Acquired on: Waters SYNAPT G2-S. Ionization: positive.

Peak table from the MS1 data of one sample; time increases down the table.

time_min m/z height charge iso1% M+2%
0.91 215.016 1.0e5 1 6 1
0.91 236.998 1.4e4 - - -
0.91 393.982 1.1e4 - - -
0.91 423.007 9.2e3 - - -
0.91 124.076 2.6e3 - - -
0.91 132.987 2.1e3 - - -
0.99 229.155 2.7e5 1 10 1
0.99 201.956 6.7e3 - - -
0.99 139.003 6.3e3 - - -
0.99 153.041 5.3e3 - - -
0.99 240.109 4.0e3 - - -
0.99 130.050 3.7e3 - - -
0.99 180.051 2.8e3 - - -
0.99 240.095 2.4e3 - - -
1.05 262.128 2.0e4 1 16 -
1.05 202.118 8.5e3 - - -
1.05 230.186 8.1e3 - - -
1.05 199.108 7.4e3 - - -
1.05 215.139 4.9e3 - - -
1.05 235.119 4.2e3 - - -
1.05 212.054 2.9e3 - - -
1.05 146.081 2.8e3 - - -
1.05 163.087 2.2e3 - - -
1.11 367.149 2.9e4 1 19 3
1.11 220.119 2.5e4 1 11 -
1.11 160.108 1.6e4 - - -
1.11 136.076 1.2e4 - - -
1.11 344.058 1.1e4 - - -
1.11 165.055 7.3e3 - - -
1.11 119.049 6.0e3 - - -
1.11 123.044 5.5e3 - - -
1.11 127.039 5.1e3 - - -
1.11 325.053 4.9e3 - - -
1.11 122.097 4.2e3 - - -
1.11 181.097 3.9e3 - - -
1.11 147.044 3.8e3 - - -
1.11 247.109 3.1e3 - - -
1.11 389.131 2.9e3 - - -
1.11 148.062 2.6e3 - - -
1.11 180.102 2.4e3 - - -
1.11 157.061 2.3e3 - - -
1.11 303.071 2.1e3 - - -
1.11 199.021 2.1e3 - - -
1.19 241.154 3.8e4 1 15 2
1.19 247.128 1.1e4 1 13 -
1.19 216.032 8.1e3 - - -
1.19 262.038 6.8e3 - - -
1.19 118.087 5.5e3 - - -
1.19 367.063 5.4e3 - - -
1.19 231.084 5.3e3 - - -
1.19 252.072 4.8e3 - - -
1.19 384.114 4.0e3 1 19 -
1.19 230.102 2.4e3 - - -
1.19 213.123 2.3e3 - - -
1.19 204.063 2.3e3 - - -
1.19 157.072 2.1e3 - - -
1.24 174.124 5.9e4 1 9 -
1.24 248.022 5.1e3 - - -
1.24 171.088 3.4e3 - - -
1.24 365.173 2.8e3 1 23 -
1.24 121.065 2.8e3 - - -
1.24 185.093 2.7e3 - - -
1.24 190.048 2.6e3 - - -
1.24 245.161 2.4e3 - - -
1.24 194.118 2.4e3 - - -
1.24 167.081 2.0e3 - - -
1.32 136.040 3.5e4 - - -
1.32 326.086 1.5e4 - - -
1.32 150.055 3.7e3 - - -
1.32 151.061 3.3e3 - - -
1.32 129.055 2.3e3 - - -
1.38 153.066 2.9e5 1 6 -
1.38 275.991 2.7e4 1 9 5
1.38 291.965 1.3e4 1 8 -
1.38 196.034 7.2e3 - - -
1.38 330.059 5.1e3 - - -
1.38 522.975 3.4e3 1 22 -
1.38 261.095 2.9e3 - - -
1.38 307.939 2.6e3 - - -
1.38 190.017 2.5e3 - - -
1.38 149.023 2.3e3 - - -
1.46 182.067 2.0e4 - - -
1.46 269.974 1.6e4 1 9 6
1.46 166.050 1.6e4 - - -
1.46 447.106 8.9e3 - - -
1.46 168.065 6.4e3 - - -
1.46 148.040 5.5e3 - - -
1.46 143.034 3.2e3 - - -
1.52 276.144 4.2e4 1 12 -
1.52 257.113 1.4e4 - - -
1.52 239.100 1.0e4 - - -
1.52 343.063 9.5e3 - - -
1.52 112.076 2.9e3 - - -
1.52 396.067 2.7e3 - - -
1.57 120.081 5.1e4 1 9 -
1.57 183.051 2.8e4 - - -
1.57 260.149 2.5e4 - - -
1.57 139.050 1.5e4 - - -
1.57 380.094 1.4e4 - - -
1.57 203.081 1.4e4 1 14 -
1.57 221.092 1.1e4 1 12 -
1.57 155.054 6.7e3 - - -
1.57 175.087 6.5e3 - - -
1.57 103.055 6.0e3 - - -
1.57 122.024 4.8e3 - - -
1.57 130.065 4.7e3 - - -
1.57 108.045 4.6e3 - - -
1.57 125.024 3.9e3 - - -
1.57 157.076 3.7e3 - - -
1.57 158.060 3.0e3 - - -
1.57 159.065 2.9e3 - - -
1.57 169.061 2.3e3 - - -
1.65 350.084 5.2e5 - - -
1.65 328.102 1.8e5 - - -
1.65 180.088 4.6e4 - - -
1.65 174.053 4.1e4 1 9 -
1.65 312.129 6.0e3 - - -
1.65 356.170 5.8e3 - - -
1.65 150.092 4.2e3 - - -
1.65 236.023 2.1e3 - - -
1.71 167.057 1.8e5 - - -
1.71 262.165 8.2e4 - - -
1.71 256.118 1.3e4 - - -
1.71 227.103 1.3e4 - - -
1.71 209.092 3.4e3 - - -
1.71 165.066 2.9e3 - - -
1.71 156.064 2.9e3 - - -
1.71 180.102 2.3e3 - - -
1.71 223.108 2.1e3 - - -
1.71 388.036 2.1e3 - - -
1.79 152.071 1.3e6 1 7 -
1.79 232.027 7.3e5 - - -
1.79 110.060 1.8e5 - - -
1.79 154.050 1.1e5 - - -
1.79 254.009 3.2e4 - - -
1.79 293.056 1.1e4 - - -
1.79 127.039 1.1e4 - - -
1.79 169.097 1.0e4 - - -
1.79 199.108 6.9e3 - - -
1.79 295.087 2.1e3 - - -
1.79 163.087 2.1e3 - - -
1.85 290.159 8.9e4 1 14 -
1.85 206.045 4.2e4 - - -
1.85 182.080 4.0e4 1 6 -
1.85 197.067 3.4e4 - - -
1.85 184.097 2.3e4 - - -
1.85 279.133 1.7e4 - - -
1.85 129.055 1.5e4 - - -
1.85 237.123 1.4e4 - - -
1.85 126.092 8.5e3 - - -
1.85 183.077 6.8e3 - - -
1.85 192.102 5.9e3 - - -
1.85 198.075 5.2e3 - - -
1.85 346.222 5.1e3 - - -
1.85 204.064 5.1e3 - - -
1.85 196.097 4.8e3 - - -
1.85 181.092 4.8e3 - - -
1.85 255.084 4.7e3 - - -
1.85 301.085 4.3e3 - - -
1.85 136.040 4.2e3 - - -
1.85 164.107 3.9e3 - - -
1.85 140.071 3.9e3 - - -
1.85 238.107 3.7e3 - - -
1.85 124.076 3.5e3 - - -
1.85 178.086 3.3e3 - - -
1.85 213.073 3.1e3 - - -
1.85 224.091 2.8e3 - - -
1.93 181.072 7.7e5 - - -
1.93 275.110 5.6e4 - - -
1.93 132.045 3.1e4 - - -
1.93 255.134 2.3e4 - - -
1.93 277.116 2.3e4 - - -
1.93 201.123 1.7e4 - - -
1.93 195.113 1.6e4 - - -
1.93 367.062 1.4e4 - - -
1.93 381.078 1.3e4 - - -
1.93 314.159 1.1e4 - - -
1.93 178.050 1.0e4 - - -
1.93 197.092 7.6e3 - - -
1.93 224.128 5.6e3 - - -
1.93 163.039 5.6e3 - - -
1.93 116.071 5.4e3 - - -
1.93 176.071 4.9e3 - - -
1.93 229.118 4.5e3 - - -
1.93 151.087 3.9e3 - - -
1.93 122.025 3.7e3 - - -
1.93 269.111 3.7e3 - - -
1.93 156.078 3.6e3 - - -
1.93 267.133 3.6e3 - - -
1.93 263.102 3.4e3 - - -
1.93 254.101 3.4e3 - - -
1.93 153.055 3.0e3 - - -
1.93 109.052 2.5e3 - - -
1.93 194.118 2.4e3 - - -
1.93 178.123 2.4e3 - - -
1.93 183.113 2.3e3 - - -
1.93 222.113 2.3e3 - - -
1.93 179.082 2.1e3 - - -
1.93 218.081 2.1e3 - - -
1.99 188.071 2.8e5 - - -
